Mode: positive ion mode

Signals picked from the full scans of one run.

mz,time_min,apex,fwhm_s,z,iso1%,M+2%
154.998,2.59,2.7e1,8,-,-,-
143.961,2.59,2.4e1,4,-,-,-
446.234,2.59,1.2e1,2,-,-,-
434.158,2.60,4.3e1,3,-,-,-
344.090,2.60,3.2e1,3,-,-,-
338.098,2.60,2.2e1,6,-,-,-
143.114,2.61,1.1e1,5,-,-,-
186.957,2.62,2.7e1,4,-,-,-
145.929,2.62,1.5e1,9,-,-,-
201.011,2.62,1.1e1,3,-,-,-
252.071,2.64,2.3e1,3,-,-,-
155.032,2.65,5.3e1,4,-,-,-
422.160,2.65,2.5e1,5,-,-,-
227.104,2.66,3.6e1,3,-,-,-
102.090,2.66,2.3e1,11,-,-,-
233.079,2.66,1.2e1,3,-,-,-
249.124,2.66,4.9e1,3,-,-,-
165.054,2.66,3.9e1,2,-,-,-
382.163,2.66,3.7e1,4,-,-,-
123.045,2.67,3.1e1,5,-,-,-
123.042,2.68,2.6e1,4,-,-,-
221.116,2.70,5.7e1,2,-,-,-
112.959,2.70,1.2e1,9,-,-,-
242.096,2.71,2.0e1,3,-,-,-
494.221,2.71,1.6e1,3,-,-,-
115.967,2.71,1.1e1,3,-,-,-
173.129,2.72,3.6e1,4,-,-,-
132.100,2.72,2.1e1,4,-,-,-
112.013,2.72,1.4e1,2,-,-,-
201.121,2.73,3.4e1,3,-,-,-
331.198,2.73,2.7e1,6,-,-,-
279.136,2.74,5.8e1,4,-,-,-
177.054,2.75,2.2e1,3,-,-,-
115.961,2.75,1.5e1,7,-,-,-
102.091,2.76,2.7e1,13,-,-,-
171.026,2.76,1.3e1,2,-,-,-
156.967,2.77,1.0e1,7,-,-,-
243.134,2.77,2.5e1,4,-,-,-
260.157,2.78,5.4e1,3,-,-,-
330.993,2.78,3.0e1,3,-,-,-
